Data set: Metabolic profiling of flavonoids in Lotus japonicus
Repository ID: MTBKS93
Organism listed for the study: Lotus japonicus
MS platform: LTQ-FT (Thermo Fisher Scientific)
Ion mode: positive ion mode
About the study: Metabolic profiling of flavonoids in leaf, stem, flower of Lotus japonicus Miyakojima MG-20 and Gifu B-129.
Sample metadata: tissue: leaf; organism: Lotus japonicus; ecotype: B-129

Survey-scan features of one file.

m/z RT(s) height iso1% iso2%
928.6640 1785 2.9e4 - -
856.2861 1785 1.3e4 34 -
942.8122 1785 1.2e4 - -
715.3824 1785 1.1e4 - -
604.2427 1785 1.0e4 - -
928.0919 1786 2.1e4 39 -
1083.2729 1786 2.0e4 - -
928.8067 1786 1.7e4 - -
1083.6067 1786 1.5e4 - -
714.6305 1786 1.3e4 94 -
927.9487 1786 1.2e4 83 -
1082.4385 1786 1.1e4 232 -
1092.2760 1786 7.9e3 - -
309.9975 1787 1.9e4 - -
942.9559 1788 1.2e4 - -
985.4178 1788 9.0e3 57 -
404.1549 1788 8.2e3 - -
377.1406 1789 1.4e4 - -
399.1274 1789 8.6e3 - -
1139.6499 1789 7.7e3 - -
931.2705 1790 1.0e4 - -
308.0004 1791 1.8e4 - -
528.2775 1792 1.0e4 - -
892.2472 1794 2.2e4 40 -
870.2653 1794 2.1e4 43 -
561.1940 1794 1.0e4 30 -
556.2386 1795 1.0e4 32 -
603.3343 1798 1.9e4 - -
465.1729 1798 1.6e4 26 -
460.2176 1799 1.2e4 - -
608.1947 1800 1.9e4 30 -
586.2127 1800 1.2e4 28 -
895.2468 1802 2.6e4 37 -
408.0691 1802 8.1e3 - -
278.5989 1802 7.6e3 28 -
594.0903 1803 1.1e4 28 -
414.6203 1804 2.7e4 39 -
1096.3598 1804 2.5e4 46 14
414.6156 1804 1.1e4 44 -
425.6112 1804 1.1e4 36 -
